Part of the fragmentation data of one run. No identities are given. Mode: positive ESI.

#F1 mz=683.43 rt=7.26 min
158.97, 14
198.26, 12
219.14, 9
226.95, 9
246.24, 11
401.64, 9
466.88, 10
596.88, 10
655.44, 11
683.44, 100

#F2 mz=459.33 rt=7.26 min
132.98, 27
199.10, 28
222.91, 27
341.86, 27
376.77, 23
390.84, 22
391.15, 22
397.18, 25
459.32, 100
459.39, 24

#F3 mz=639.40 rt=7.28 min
104.42, 8
111.04, 8
112.05, 8
243.12, 12
287.16, 11
303.14, 7
322.86, 11
447.30, 7
553.30, 14
639.40, 100

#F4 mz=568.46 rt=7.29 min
47.52, 24
101.88, 30
102.09, 30
123.12, 28
226.95, 38
268.55, 25
311.30, 100
312.32, 24
368.35, 75
448.36, 24

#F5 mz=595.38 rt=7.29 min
103.49, 33
112.07, 38
113.04, 36
175.13, 32
181.18, 34
271.15, 36
347.30, 40
357.22, 33
509.26, 32
595.38, 100

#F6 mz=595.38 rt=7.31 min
83.75, 15
156.08, 16
235.05, 17
257.32, 13
259.11, 13
305.16, 16
331.19, 13
443.79, 16
574.37, 19
595.38, 100

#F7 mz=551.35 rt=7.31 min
127.04, 33
180.95, 32
199.09, 36
259.11, 39
265.13, 46
284.34, 32
287.89, 37
304.21, 35
400.84, 33
551.36, 100

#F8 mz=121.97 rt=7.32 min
80.65, 42
106.07, 64
107.07, 100

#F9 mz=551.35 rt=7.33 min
127.04, 25
142.06, 14
158.06, 10
186.09, 17
199.10, 10
202.08, 10
256.95, 11
259.11, 13
465.25, 20
551.35, 100

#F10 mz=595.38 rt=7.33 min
94.33, 26
95.05, 21
98.13, 21
122.95, 27
155.07, 23
193.09, 25
253.87, 23
303.05, 22
593.39, 22
595.38, 100

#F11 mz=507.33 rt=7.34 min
123.04, 18
161.24, 18
246.80, 19
257.87, 19
287.14, 19
306.85, 18
307.76, 23
309.19, 23
504.33, 21
507.32, 100

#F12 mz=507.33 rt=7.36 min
140.14, 11
143.07, 10
229.14, 12
317.29, 10
421.21, 14
435.26, 12
505.33, 12
505.38, 13
507.33, 100
507.40, 12

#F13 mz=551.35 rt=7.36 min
93.52, 17
149.09, 15
287.15, 18
370.86, 18
419.23, 16
446.29, 18
466.31, 17
467.27, 20
521.83, 16
551.35, 100

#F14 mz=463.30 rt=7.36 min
130.46, 18
134.11, 15
155.79, 15
199.09, 16
260.13, 15
405.29, 16
411.15, 22
416.31, 14
463.04, 22
463.31, 100

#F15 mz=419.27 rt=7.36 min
105.08, 43
132.65, 50
189.26, 43
199.10, 41
240.91, 42
244.99, 36
262.91, 46
293.14, 36
417.30, 36
419.28, 100

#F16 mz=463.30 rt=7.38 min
127.05, 9
151.49, 8
155.07, 9
199.09, 12
257.57, 9
337.16, 10
349.15, 9
377.18, 15
378.19, 11
463.30, 100

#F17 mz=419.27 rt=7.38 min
127.03, 10
127.05, 12
142.05, 21
155.07, 11
171.06, 10
199.11, 10
275.13, 11
293.13, 13
417.28, 10
419.27, 100

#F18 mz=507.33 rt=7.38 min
127.03, 15
139.07, 17
171.06, 30
199.12, 14
215.09, 18
243.11, 20
283.90, 14
396.36, 17
421.22, 14
507.33, 100

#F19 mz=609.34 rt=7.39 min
135.01, 17
243.92, 14
255.11, 17
293.09, 14
319.26, 13
362.25, 14
538.84, 17
602.86, 15
606.91, 17
609.34, 100

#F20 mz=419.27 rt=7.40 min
104.85, 11
139.48, 12
155.06, 10
155.82, 12
222.89, 9
293.13, 16
294.14, 18
303.69, 14
393.41, 11
419.27, 100

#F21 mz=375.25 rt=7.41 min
57.04, 19
129.98, 17
230.06, 17
231.10, 19
249.12, 18
280.91, 24
308.86, 22
313.20, 25
375.25, 100
375.30, 36

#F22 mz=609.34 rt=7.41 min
129.70, 18
184.83, 19
200.95, 18
235.09, 16
250.15, 20
300.07, 18
364.36, 16
605.91, 24
606.42, 17
609.34, 100

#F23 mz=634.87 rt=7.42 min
62.39, 41
158.96, 68
184.09, 40
226.96, 100
361.10, 37
412.86, 41
425.32, 41
494.83, 37
577.32, 38
635.03, 41

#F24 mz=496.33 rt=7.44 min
79.09, 42
123.04, 56
158.97, 41
209.13, 56
226.96, 43
292.90, 44
350.19, 48
351.21, 54
467.81, 71
496.33, 100

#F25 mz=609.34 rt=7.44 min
130.96, 47
158.96, 66
237.10, 55
260.11, 60
268.95, 47
287.02, 46
431.72, 54
433.28, 51
609.36, 100
609.42, 51

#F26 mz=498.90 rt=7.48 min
67.26, 50
158.96, 100
160.98, 40
184.99, 41
300.89, 36
327.84, 34
333.28, 39
496.32, 45
496.83, 41
497.34, 50

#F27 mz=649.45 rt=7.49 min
218.08, 72
240.92, 93
242.94, 79
314.26, 65
393.30, 63
493.32, 69
564.28, 83
647.46, 68
649.10, 65
649.45, 100

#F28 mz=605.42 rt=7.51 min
188.52, 31
226.95, 31
227.95, 29
289.20, 28
333.30, 25
588.36, 25
602.39, 31
603.43, 29
605.35, 26
605.43, 100

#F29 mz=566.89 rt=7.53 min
156.08, 29
158.97, 40
161.16, 21
165.09, 22
226.96, 100
287.14, 26
297.25, 21
344.85, 23
360.24, 21
387.19, 26

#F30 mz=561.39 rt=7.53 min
183.09, 40
220.91, 37
330.89, 42
373.15, 33
391.29, 40
412.11, 34
484.55, 40
502.82, 37
504.21, 37
561.39, 100

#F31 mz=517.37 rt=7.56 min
90.00, 17
137.83, 17
149.74, 17
201.02, 18
209.18, 17
231.26, 20
235.13, 19
315.19, 24
503.36, 17
517.38, 100

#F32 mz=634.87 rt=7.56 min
90.98, 37
128.56, 36
134.84, 36
158.97, 56
158.99, 36
179.14, 47
226.95, 100
390.84, 40
396.83, 36
601.89, 42

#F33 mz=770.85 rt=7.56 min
158.97, 79
222.15, 33
226.95, 100
447.10, 33
526.76, 33
531.92, 33
598.82, 35
629.33, 33
692.72, 34
767.53, 33

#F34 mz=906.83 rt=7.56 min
158.96, 100
226.95, 39
236.66, 39
242.92, 43
282.18, 38
362.96, 37
430.92, 39
639.19, 34
668.78, 50
904.12, 34

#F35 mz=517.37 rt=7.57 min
128.96, 24
155.97, 22
168.73, 27
175.98, 23
277.19, 21
279.15, 24
384.72, 27
463.32, 26
515.41, 27
517.38, 100

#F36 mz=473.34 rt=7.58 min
108.10, 24
219.11, 26
240.97, 21
243.12, 19
329.25, 22
361.33, 19
398.88, 18
423.24, 20
463.80, 21
473.34, 100

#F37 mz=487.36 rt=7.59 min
73.51, 66
180.96, 67
252.37, 64
299.08, 77
323.89, 83
333.19, 62
437.17, 67
470.36, 69
487.36, 98
487.41, 100

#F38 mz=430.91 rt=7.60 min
158.96, 20
187.26, 19
207.09, 20
219.11, 19
226.95, 36
237.15, 19
249.36, 20
293.13, 21
311.30, 20
429.32, 100

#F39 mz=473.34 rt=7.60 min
145.48, 21
174.14, 24
184.11, 15
191.07, 22
199.09, 23
273.20, 14
280.91, 14
316.15, 21
471.33, 16
473.34, 100

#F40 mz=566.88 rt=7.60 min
123.04, 22
135.80, 18
158.97, 19
163.94, 20
173.10, 22
202.92, 22
226.95, 100
227.96, 20
283.25, 18
458.38, 20

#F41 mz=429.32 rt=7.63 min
158.96, 54
209.10, 40
288.94, 60
301.15, 42
311.30, 40
344.85, 43
360.50, 63
393.44, 42
421.67, 47
429.32, 100

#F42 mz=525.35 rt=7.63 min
221.12, 22
237.11, 18
264.31, 16
293.91, 17
300.88, 15
482.40, 16
487.32, 17
525.06, 15
525.35, 100
525.63, 16

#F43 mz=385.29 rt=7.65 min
61.46, 35
176.94, 28
307.45, 38
383.11, 31
383.25, 38
385.30, 100
385.34, 35
385.37, 29
385.52, 28

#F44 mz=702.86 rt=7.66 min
67.49, 22
73.84, 23
158.96, 28
162.56, 25
226.95, 100
362.95, 28
427.32, 25
453.86, 25
521.40, 23
699.68, 25

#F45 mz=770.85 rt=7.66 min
58.33, 29
107.96, 30
128.62, 28
199.99, 31
226.95, 100
294.94, 28
298.92, 33
424.36, 28
430.91, 41
648.76, 33

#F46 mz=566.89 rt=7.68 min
107.70, 29
137.02, 28
158.97, 43
161.02, 37
194.93, 41
226.95, 100
237.04, 31
297.14, 26
371.17, 26
456.03, 33

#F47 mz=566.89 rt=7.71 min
158.97, 100
181.09, 31
226.96, 51
227.96, 29
259.88, 28
371.15, 29
453.45, 23
496.38, 25
523.83, 25
565.35, 27

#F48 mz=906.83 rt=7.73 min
158.97, 30
226.95, 100
351.24, 25
430.90, 28
490.21, 23
531.72, 30
569.25, 23
732.38, 31
748.65, 21
906.50, 21

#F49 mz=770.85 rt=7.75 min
69.31, 18
158.96, 47
226.95, 100
227.95, 19
262.90, 20
362.92, 39
503.14, 19
562.78, 22
586.51, 19
707.60, 19

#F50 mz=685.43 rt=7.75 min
60.65, 35
92.12, 33
109.10, 36
158.97, 36
178.13, 37
230.91, 34
331.18, 33
646.67, 37
683.77, 39
685.44, 100

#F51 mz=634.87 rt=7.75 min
155.07, 43
158.97, 100
162.56, 41
195.07, 49
226.95, 63
228.96, 38
311.25, 39
423.82, 41
477.36, 40
579.93, 45

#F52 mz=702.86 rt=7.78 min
90.90, 22
158.97, 46
220.93, 20
226.95, 100
288.91, 20
437.34, 22
616.57, 22
635.42, 21
686.41, 21
699.49, 28

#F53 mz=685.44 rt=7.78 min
244.97, 23
371.16, 25
372.16, 23
375.14, 26
565.80, 27
593.77, 29
659.44, 25
682.24, 23
683.63, 32
685.43, 100

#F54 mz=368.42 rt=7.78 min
48.24, 19
137.81, 17
185.05, 13
290.40, 12
309.17, 15
360.91, 23
366.25, 13
368.26, 17
368.42, 100

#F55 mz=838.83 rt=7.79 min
71.43, 19
127.09, 17
149.00, 16
158.96, 25
226.95, 100
237.00, 24
362.93, 17
635.41, 18
660.82, 16
670.91, 19

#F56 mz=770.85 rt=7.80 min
66.91, 24
158.27, 32
158.96, 67
213.11, 25
226.95, 100
262.94, 27
295.13, 23
399.21, 23
484.80, 36
545.44, 23

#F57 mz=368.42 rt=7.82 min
91.06, 14
94.98, 19
129.44, 12
144.28, 12
152.99, 12
168.47, 15
186.64, 15
255.16, 17
364.14, 17
368.43, 100

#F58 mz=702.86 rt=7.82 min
62.38, 34
123.04, 37
125.57, 30
133.32, 42
158.96, 71
226.95, 100
430.92, 35
599.52, 38
699.47, 55
699.96, 32

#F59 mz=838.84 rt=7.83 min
118.46, 22
226.95, 100
314.20, 23
325.17, 22
325.99, 23
337.19, 24
340.66, 23
362.94, 26
448.31, 21
807.54, 21

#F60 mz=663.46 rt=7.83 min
137.13, 23
311.29, 26
376.87, 24
483.76, 23
551.35, 24
552.33, 35
659.11, 24
660.45, 24
663.40, 23
663.46, 100

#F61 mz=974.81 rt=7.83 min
82.59, 35
158.96, 27
226.95, 100
329.88, 32
343.21, 33
362.91, 42
430.90, 42
434.88, 27
567.86, 27
722.85, 32

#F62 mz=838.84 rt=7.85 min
84.11, 14
152.89, 13
196.09, 14
226.95, 100
227.95, 13
362.92, 30
420.88, 15
435.18, 17
579.56, 13
664.44, 21

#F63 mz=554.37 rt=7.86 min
119.01, 30
212.16, 32
216.92, 30
226.96, 26
281.13, 28
308.91, 31
362.86, 30
520.30, 29
552.41, 27
554.37, 100

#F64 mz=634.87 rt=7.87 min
158.64, 36
158.96, 71
226.95, 100
227.94, 23
366.83, 25
396.86, 28
451.22, 24
454.95, 24
496.84, 26
598.90, 24

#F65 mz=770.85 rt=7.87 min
158.96, 39
211.76, 24
226.15, 29
226.95, 100
298.99, 28
302.91, 31
447.77, 27
531.73, 29
607.05, 24
767.49, 26

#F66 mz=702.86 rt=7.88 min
114.88, 23
135.00, 18
226.95, 100
330.88, 22
344.84, 20
357.14, 18
362.92, 26
368.21, 19
585.45, 17
601.21, 17

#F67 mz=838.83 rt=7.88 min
158.96, 38
173.98, 19
226.95, 100
362.93, 32
369.70, 28
431.29, 20
507.13, 19
628.76, 20
694.26, 20
720.88, 21

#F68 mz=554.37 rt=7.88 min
116.08, 15
128.95, 16
222.91, 15
298.92, 13
301.36, 13
320.09, 12
345.24, 13
357.28, 12
505.29, 13
554.38, 100

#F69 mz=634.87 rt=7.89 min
158.97, 100
226.95, 94
252.91, 24
293.13, 28
328.23, 24
333.21, 26
431.26, 32
570.35, 28
614.50, 27
631.34, 25

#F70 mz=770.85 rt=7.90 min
69.53, 23
158.96, 100
204.79, 27
221.12, 23
226.95, 54
362.92, 32
371.16, 26
430.91, 30
549.17, 25
753.49, 24

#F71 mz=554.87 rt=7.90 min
134.56, 20
158.97, 21
240.92, 21
265.87, 25
285.56, 21
322.87, 25
490.80, 26
552.04, 24
553.35, 21
554.87, 100

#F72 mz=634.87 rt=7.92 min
114.54, 14
153.31, 14
158.96, 100
163.94, 20
226.95, 58
289.27, 14
304.47, 16
423.26, 16
503.32, 13
609.88, 14

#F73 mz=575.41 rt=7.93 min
226.94, 67
235.10, 59
263.13, 46
278.18, 42
357.15, 48
371.16, 100
373.16, 79
448.37, 45
551.66, 57
573.51, 45

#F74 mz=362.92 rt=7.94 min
158.97, 100
159.00, 46
163.07, 39
221.02, 49
282.89, 30
300.87, 30
305.16, 38
311.15, 45
347.22, 38
360.24, 27

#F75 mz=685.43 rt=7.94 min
187.12, 21
226.95, 21
327.12, 28
346.79, 21
624.81, 20
669.61, 21
683.44, 25
683.54, 28
685.44, 100
685.60, 27

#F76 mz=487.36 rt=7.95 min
186.03, 14
222.91, 19
240.93, 17
303.22, 16
307.14, 19
461.30, 19
473.36, 19
473.74, 14
484.76, 24
487.37, 100

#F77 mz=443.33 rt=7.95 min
128.96, 17
139.12, 15
206.01, 13
226.95, 14
232.41, 14
301.16, 10
331.67, 20
421.19, 8
443.34, 100
443.55, 13

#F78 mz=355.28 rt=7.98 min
86.02, 32
93.07, 52
137.07, 49
159.26, 5
173.14, 57
324.34, 32
343.21, 34
353.11, 20
355.29, 100

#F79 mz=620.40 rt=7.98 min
185.89, 31
226.95, 40
360.88, 34
376.26, 26
391.85, 30
403.85, 29
483.00, 33
523.26, 32
531.49, 26
620.41, 100

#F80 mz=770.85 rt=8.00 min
148.93, 25
158.97, 45
226.95, 100
227.96, 18
362.93, 21
362.97, 20
462.81, 22
528.05, 22
638.82, 19
741.96, 21

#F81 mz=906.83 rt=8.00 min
106.96, 19
158.97, 74
226.95, 100
345.85, 21
362.92, 34
393.88, 20
406.95, 19
510.29, 23
635.38, 20
874.07, 26

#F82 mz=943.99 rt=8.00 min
120.10, 47
135.00, 62
226.96, 61
305.17, 100
307.18, 55
311.26, 73
330.16, 65
442.95, 49
659.27, 49
693.82, 54

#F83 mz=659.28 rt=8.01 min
322.88, 4
361.17, 3
391.16, 7
393.08, 3
439.21, 4
495.27, 3
629.92, 4
659.29, 100
659.37, 4
659.46, 4

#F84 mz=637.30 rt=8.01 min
147.12, 24
163.01, 21
226.95, 35
239.04, 18
337.03, 96
393.08, 73
525.18, 48
526.18, 35
581.24, 100
582.24, 45

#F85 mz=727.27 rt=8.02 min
659.07, 6
659.29, 100
660.29, 30
661.29, 10
662.89, 5
676.17, 5
685.44, 6
685.52, 5
686.43, 9
695.51, 7

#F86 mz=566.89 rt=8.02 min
53.88, 31
95.31, 33
110.18, 31
158.96, 100
226.95, 87
379.27, 30
420.71, 40
518.83, 39
564.40, 33
565.35, 37

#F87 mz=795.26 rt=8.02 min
163.07, 13
184.89, 16
226.95, 13
373.17, 13
393.07, 13
429.79, 13
622.14, 15
659.28, 100
659.39, 14
660.29, 60

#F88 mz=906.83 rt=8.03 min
158.96, 39
226.95, 100
274.95, 35
311.00, 34
362.93, 41
362.96, 59
430.91, 57
651.40, 34
659.39, 37
786.79, 35

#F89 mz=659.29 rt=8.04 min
56.95, 5
200.86, 5
220.10, 5
293.14, 6
385.16, 5
391.16, 6
495.27, 6
616.95, 6
659.28, 100
659.56, 6

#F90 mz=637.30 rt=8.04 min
147.12, 53
226.95, 30
239.05, 19
337.03, 100
393.09, 48
469.13, 24
525.17, 65
526.21, 19
581.24, 76
582.24, 25

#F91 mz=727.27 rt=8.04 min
226.95, 35
252.88, 21
463.77, 22
659.29, 100
660.30, 58
685.44, 25
685.58, 26
686.45, 37
687.44, 25
702.48, 19

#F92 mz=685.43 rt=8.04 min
92.67, 28
334.86, 29
388.31, 35
468.29, 24
639.76, 25
649.95, 24
682.64, 27
683.44, 35
683.78, 27
685.44, 100

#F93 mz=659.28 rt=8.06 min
84.02, 42
138.07, 37
304.12, 41
327.07, 34
383.14, 38
385.27, 38
439.21, 44
464.74, 34
495.28, 77
659.29, 100

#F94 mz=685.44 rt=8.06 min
101.82, 26
123.07, 30
132.98, 27
217.08, 29
262.90, 28
270.98, 29
384.28, 27
416.97, 30
623.19, 31
685.43, 100

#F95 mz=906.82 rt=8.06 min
158.39, 32
158.96, 52
211.51, 29
226.95, 100
294.94, 29
362.93, 51
426.86, 29
430.91, 64
569.14, 29
903.93, 36

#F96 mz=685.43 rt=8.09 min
162.95, 15
175.03, 14
230.93, 13
477.31, 14
517.07, 18
621.53, 13
678.94, 14
683.54, 24
685.44, 100
685.52, 13

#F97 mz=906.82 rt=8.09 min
90.63, 27
168.78, 33
198.21, 24
226.95, 100
306.25, 22
362.92, 62
381.25, 23
430.92, 34
725.72, 22
751.19, 22

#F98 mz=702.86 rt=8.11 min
75.39, 18
97.05, 20
158.96, 20
211.10, 22
226.95, 100
282.32, 20
371.15, 21
446.79, 22
481.78, 21
637.85, 19

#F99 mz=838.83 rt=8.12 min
158.96, 40
190.00, 18
226.95, 100
304.24, 22
362.93, 17
409.67, 18
430.92, 22
498.89, 26
563.79, 20
704.44, 18

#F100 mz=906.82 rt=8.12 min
81.08, 23
158.96, 39
173.09, 22
226.95, 100
313.02, 26
362.92, 30
366.90, 22
371.16, 44
431.92, 20
471.39, 21

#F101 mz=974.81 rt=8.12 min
158.97, 35
203.03, 23
226.95, 100
227.95, 33
246.46, 22
267.89, 27
362.91, 61
371.16, 22
430.92, 27
764.44, 22

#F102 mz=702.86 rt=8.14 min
70.07, 16
158.97, 42
172.84, 17
226.95, 100
227.95, 33
363.14, 17
549.33, 21
699.43, 22
700.11, 18
700.47, 18

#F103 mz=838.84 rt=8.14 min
106.39, 14
158.96, 17
185.89, 17
187.38, 15
226.95, 100
255.05, 14
294.94, 17
362.93, 56
430.91, 25
481.40, 15

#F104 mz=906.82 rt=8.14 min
99.03, 17
158.97, 21
226.95, 100
294.93, 16
294.96, 19
362.93, 38
392.84, 18
430.91, 14
589.52, 12
636.89, 12

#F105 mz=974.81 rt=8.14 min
140.09, 16
187.06, 19
226.95, 100
251.06, 21
362.93, 21
366.91, 21
430.92, 31
432.92, 18
502.86, 18
758.71, 16

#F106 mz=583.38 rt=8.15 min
60.13, 15
61.54, 14
98.80, 16
153.06, 15
179.11, 13
211.10, 14
226.96, 17
240.93, 18
541.46, 14
583.39, 100

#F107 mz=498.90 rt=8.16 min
107.82, 25
115.26, 26
131.09, 28
158.96, 100
193.03, 29
226.96, 71
227.99, 28
228.95, 27
346.14, 31
497.33, 25

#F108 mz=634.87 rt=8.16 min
74.62, 28
158.96, 60
194.09, 30
226.95, 100
228.96, 33
303.22, 30
322.87, 28
369.20, 38
520.10, 31
587.02, 38

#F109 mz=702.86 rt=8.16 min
127.61, 17
158.96, 57
226.95, 100
239.24, 17
276.21, 16
362.93, 16
363.92, 16
614.33, 18
686.53, 17
700.49, 17

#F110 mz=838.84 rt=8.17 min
158.97, 46
226.95, 100
227.95, 18
294.94, 33
362.93, 22
363.94, 27
364.94, 19
389.24, 16
430.91, 45
554.78, 18

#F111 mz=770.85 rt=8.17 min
158.96, 44
182.06, 26
204.47, 17
226.95, 100
291.11, 13
335.69, 12
430.91, 13
545.37, 11
602.38, 11
609.10, 11

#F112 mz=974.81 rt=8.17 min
158.96, 29
226.95, 100
278.21, 29
294.94, 33
362.93, 37
395.19, 33
430.91, 37
454.07, 36
744.87, 31
771.09, 29

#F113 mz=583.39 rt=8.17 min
158.96, 20
222.90, 21
264.92, 27
273.17, 22
312.89, 23
330.90, 19
366.14, 21
397.23, 18
583.39, 100
583.53, 19

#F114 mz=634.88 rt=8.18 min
57.68, 21
90.71, 21
97.99, 16
158.97, 20
197.12, 17
226.95, 100
541.39, 14
565.12, 15
611.39, 21
632.17, 15

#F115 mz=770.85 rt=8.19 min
141.95, 15
158.96, 32
225.81, 21
226.95, 100
227.95, 15
321.20, 18
372.22, 19
602.37, 17
725.84, 15
767.73, 15

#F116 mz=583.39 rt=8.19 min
240.93, 16
245.90, 20
280.91, 17
387.24, 17
490.84, 20
508.33, 17
542.39, 17
581.39, 19
583.40, 100
583.51, 16

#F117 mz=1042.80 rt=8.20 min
193.08, 30
226.95, 100
253.10, 30
351.18, 30
362.93, 70
430.92, 62
498.90, 33
649.68, 29
766.01, 29
799.74, 29

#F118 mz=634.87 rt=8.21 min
90.98, 29
158.96, 59
181.07, 29
190.96, 26
226.95, 100
348.20, 31
413.72, 26
422.38, 29
589.36, 26
598.42, 26

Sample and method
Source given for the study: Actinomyces
Instrument: maXis
Data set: ICBG Stuffs Upload
Keywords: proteomics
